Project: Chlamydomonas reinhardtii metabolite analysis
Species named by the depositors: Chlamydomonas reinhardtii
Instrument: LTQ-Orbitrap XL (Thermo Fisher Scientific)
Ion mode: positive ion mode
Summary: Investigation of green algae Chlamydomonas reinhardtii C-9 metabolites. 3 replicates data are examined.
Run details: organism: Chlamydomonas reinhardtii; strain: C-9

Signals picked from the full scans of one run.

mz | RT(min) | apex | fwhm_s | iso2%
385.511 | 28.89 | 5.5e4 | 29 | -
163.600 | 28.89 | 5.1e4 | 29 | -
708.355 | 28.94 | 5.1e4 | 48 | -
879.222 | 28.94 | 3.4e4 | 13 | -
837.374 | 28.94 | 3.4e4 | 96 | -
164.092 | 29.00 | 9.7e4 | 35 | -
1538.609 | 29.00 | 9.1e4 | 19 | 29
235.174 | 29.00 | 5.7e4 | 61 | -
769.808 | 29.00 | 5.5e4 | 22 | -
367.201 | 29.00 | 3.8e4 | 45 | -
531.518 | 29.05 | 9.6e4 | 54 | -
1233.355 | 29.05 | 3.7e4 | 29 | -
325.205 | 29.05 | 3.3e4 | 38 | -
217.139 | 29.11 | 9.6e4 | 38 | -
693.338 | 29.11 | 4.9e4 | 48 | -
174.597 | 29.11 | 4.4e4 | 25 | -
447.532 | 29.11 | 3.9e4 | 29 | -
210.116 | 29.16 | 5.0e4 | 22 | -
789.365 | 29.21 | 5.2e4 | 29 | -
339.209 | 29.32 | 7.9e4 | 35 | -
578.813 | 29.32 | 4.6e4 | 166 | -
789.699 | 29.32 | 3.5e4 | 35 | -
208.118 | 29.32 | 3.2e4 | 26 | -
415.448 | 29.37 | 1.2e5 | 118 | -
405.215 | 29.37 | 7.1e4 | 29 | -
317.077 | 29.37 | 4.9e4 | 29 | -
818.914 | 29.37 | 4.4e4 | 357 | -
789.030 | 29.37 | 4.3e4 | 19 | -
838.926 | 29.37 | 3.8e4 | 57 | -
541.615 | 29.42 | 9.8e4 | 147 | -
551.351 | 29.42 | 9.6e4 | 144 | -
236.939 | 29.42 | 6.1e4 | 118 | -
282.581 | 29.42 | 4.8e4 | 19 | -
648.990 | 29.42 | 4.7e4 | 35 | -
938.869 | 29.42 | 4.6e4 | 16 | -
360.680 | 29.53 | 5.4e4 | 23 | -
908.348 | 29.53 | 3.5e4 | 16 | -
1119.726 | 29.59 | 2.1e5 | 51 | -
204.967 | 29.59 | 8.8e4 | 32 | -
200.996 | 29.59 | 7.6e4 | 35 | -
649.325 | 29.59 | 6.6e4 | 32 | -
176.972 | 29.59 | 5.4e4 | 32 | -
816.985 | 29.59 | 4.4e4 | 80 | -
1876.730 | 29.59 | 3.9e4 | 23 | -
224.186 | 29.59 | 3.4e4 | 39 | -
173.078 | 29.64 | 7.9e4 | 144 | -
524.267 | 29.64 | 6.6e4 | 45 | -
257.162 | 29.64 | 5.0e4 | 166 | -
266.232 | 29.64 | 3.8e4 | 80 | -
677.197 | 29.69 | 7.1e4 | 22 | -
971.938 | 29.69 | 6.0e4 | 61 | -
1467.632 | 29.69 | 3.9e4 | 22 | -
1405.410 | 29.69 | 3.5e4 | 19 | -
989.201 | 29.69 | 3.4e4 | 45 | -
685.183 | 29.75 | 2.1e5 | 22 | -
189.549 | 29.75 | 5.5e4 | 19 | -
669.208 | 29.80 | 1.1e5 | 23 | -
235.175 | 29.80 | 7.1e4 | 115 | -
158.096 | 29.80 | 5.7e4 | 335 | -
150.014 | 29.80 | 3.6e4 | 124 | -
1335.475 | 29.80 | 3.2e4 | 16 | -
741.150 | 29.85 | 2.0e5 | 58 | -
987.864 | 29.85 | 9.8e4 | 42 | -
575.515 | 29.85 | 6.3e4 | 39 | -
599.282 | 29.85 | 5.6e4 | 42 | -
575.264 | 29.91 | 5.7e4 | 32 | -
323.187 | 29.91 | 5.2e4 | 22 | -
814.988 | 29.91 | 4.0e4 | 93 | -
1700.662 | 29.96 | 1.5e5 | 22 | 40
988.867 | 29.96 | 8.8e4 | 48 | -
215.794 | 29.96 | 6.9e4 | 26 | -
971.737 | 29.96 | 3.3e4 | 77 | -
850.834 | 30.01 | 1.5e5 | 19 | -
632.592 | 30.01 | 1.1e5 | 54 | -
632.341 | 30.01 | 9.1e4 | 48 | -
851.336 | 30.01 | 7.5e4 | 22 | -
861.826 | 30.01 | 5.7e4 | 22 | -
972.139 | 30.01 | 5.2e4 | 55 | -
842.786 | 30.01 | 5.1e4 | 56 | -
972.339 | 30.01 | 4.8e4 | 29 | -
680.224 | 30.01 | 3.9e4 | 16 | -
704.996 | 30.01 | 3.2e4 | 39 | -
871.883 | 30.07 | 5.2e4 | 42 | -
872.084 | 30.07 | 4.7e4 | 60 | -
1232.217 | 30.07 | 3.9e4 | 35 | -
1490.485 | 30.07 | 3.9e4 | 48 | -
164.092 | 30.12 | 7.3e4 | 38 | -
578.311 | 30.12 | 7.0e4 | 219 | -
810.380 | 30.12 | 5.0e4 | 118 | -
872.284 | 30.12 | 4.1e4 | 45 | -
528.999 | 30.12 | 3.9e4 | 32 | -
202.064 | 30.17 | 9.7e4 | 26 | -
810.442 | 30.17 | 5.7e4 | 96 | -
235.169 | 30.17 | 3.6e4 | 187 | -
200.049 | 30.17 | 3.5e4 | 19 | -
415.197 | 30.23 | 1.6e5 | 192 | -
1118.865 | 30.23 | 1.1e5 | 48 | -
1118.364 | 30.28 | 2.0e5 | 45 | -
1118.114 | 30.28 | 1.7e5 | 41 | -
562.943 | 30.28 | 8.1e4 | 41 | -
215.056 | 30.28 | 3.7e4 | 19 | -
843.789 | 30.28 | 3.4e4 | 45 | -
894.492 | 30.34 | 1.6e5 | 41 | -
396.231 | 30.34 | 6.6e4 | 26 | -
746.246 | 30.34 | 5.5e4 | 61 | -
745.744 | 30.34 | 5.2e4 | 52 | -
810.380 | 30.34 | 4.8e4 | 65 | -
1529.535 | 30.34 | 4.3e4 | 13 | -
175.131 | 30.34 | 4.0e4 | 415 | -
179.064 | 30.39 | 1.9e5 | 994 | -
934.107 | 30.39 | 6.5e4 | 22 | -
1117.863 | 30.39 | 6.1e4 | 54 | -
534.749 | 30.39 | 4.9e4 | 19 | -
886.283 | 30.44 | 2.1e5 | 74 | -
895.694 | 30.44 | 9.6e4 | 22 | -
1107.852 | 30.44 | 8.7e4 | 44 | -
419.441 | 30.44 | 7.6e4 | 51 | -
185.735 | 30.44 | 6.3e4 | 12 | -
886.082 | 30.44 | 6.0e4 | 75 | -
306.747 | 30.44 | 4.7e4 | 28 | -
201.008 | 30.44 | 3.6e4 | 194 | -
886.684 | 30.49 | 1.9e5 | 65 | -
195.070 | 30.49 | 1.8e5 | 18 | -
886.884 | 30.49 | 1.4e5 | 28 | -
197.099 | 30.49 | 1.4e5 | 18 | -
185.067 | 30.49 | 1.0e5 | 21 | -
745.912 | 30.49 | 7.4e4 | 40 | -
308.091 | 30.49 | 7.2e4 | 16 | -
1107.601 | 30.49 | 7.0e4 | 24 | -
887.085 | 30.49 | 6.3e4 | 49 | -
931.861 | 30.49 | 5.9e4 | 16 | -
1862.713 | 30.49 | 4.0e4 | 24 | -
1107.351 | 30.49 | 3.9e4 | 16 | -
183.988 | 30.49 | 3.4e4 | 82 | -
278.099 | 30.55 | 8.0e4 | 21 | -
397.132 | 30.55 | 7.3e4 | 15 | -
292.603 | 30.55 | 4.7e4 | 32 | -
195.123 | 30.55 | 4.4e4 | 86 | -
451.739 | 30.55 | 3.3e4 | 22 | -
200.996 | 30.60 | 1.4e5 | 23 | -
199.131 | 30.60 | 5.8e4 | 12 | -
213.135 | 30.60 | 4.3e4 | 18 | -
628.899 | 30.60 | 4.0e4 | 12 | -
185.983 | 30.64 | 1.8e5 | 11 | -
559.252 | 30.64 | 1.7e5 | 18 | -
257.939 | 30.64 | 1.4e5 | 14 | -
188.978 | 30.64 | 1.3e5 | 11 | -
298.966 | 30.64 | 7.6e4 | 14 | -
579.311 | 30.64 | 6.4e4 | 12 | -
226.012 | 30.64 | 5.7e4 | 11 | -
942.846 | 30.64 | 5.6e4 | 17 | -
189.980 | 30.64 | 5.6e4 | 179 | -
435.167 | 30.64 | 4.6e4 | 225 | -
172.956 | 30.64 | 4.0e4 | 43 | -
749.908 | 30.64 | 3.1e4 | 19 | -
290.075 | 30.69 | 6.2e4 | 159 | -
154.990 | 30.69 | 4.1e4 | 133 | -
231.108 | 30.69 | 3.8e4 | 60 | -
899.085 | 30.69 | 3.5e4 | 29 | -
296.965 | 30.73 | 1.7e5 | 16 | -
283.026 | 30.73 | 1.3e5 | 33 | -
170.049 | 30.73 | 1.2e5 | 69 | -
151.041 | 30.73 | 9.3e4 | 46 | -
180.990 | 30.73 | 9.0e4 | 23 | -
766.210 | 30.73 | 4.5e4 | 14 | -
244.947 | 30.73 | 4.4e4 | 69 | -
269.011 | 30.73 | 4.4e4 | 35 | -
899.688 | 30.73 | 4.3e4 | 49 | -
423.955 | 30.73 | 3.7e4 | 30 | -
156.508 | 30.73 | 3.6e4 | 49 | -
337.969 | 30.78 | 8.6e4 | 38 | -
523.150 | 30.78 | 7.9e4 | 16 | -
156.014 | 30.78 | 7.7e4 | 41 | -
570.594 | 30.78 | 7.7e4 | 52 | -
170.066 | 30.78 | 5.7e4 | 52 | -
188.986 | 30.78 | 3.9e4 | 41 | -
316.987 | 30.78 | 3.9e4 | 49 | -
605.329 | 30.78 | 3.7e4 | 33 | -
742.733 | 30.78 | 3.4e4 | 41 | -
784.222 | 30.82 | 1.6e5 | 19 | -
197.041 | 30.82 | 1.5e5 | 49 | -
1477.494 | 30.82 | 1.2e5 | 22 | -
770.748 | 30.82 | 1.1e5 | 19 | -
174.512 | 30.82 | 8.2e4 | 33 | -
563.837 | 30.82 | 7.9e4 | 72 | -
416.946 | 30.82 | 7.4e4 | 38 | -
899.287 | 30.82 | 5.8e4 | 62 | -
239.966 | 30.82 | 5.4e4 | 49 | -
416.695 | 30.82 | 5.2e4 | 27 | -
742.899 | 30.82 | 4.5e4 | 19 | -
215.993 | 30.82 | 4.2e4 | 66 | -
169.048 | 30.82 | 4.1e4 | 19 | -
619.828 | 30.82 | 4.1e4 | 16 | -
428.197 | 30.82 | 4.1e4 | 38 | -
609.300 | 30.82 | 3.6e4 | 153 | -
890.677 | 30.82 | 3.5e4 | 72 | -
155.502 | 30.82 | 3.2e4 | 19 | -
272.942 | 30.87 | 1.9e5 | 69 | -
585.929 | 30.87 | 1.5e5 | 44 | -
152.032 | 30.87 | 1.1e5 | 46 | -
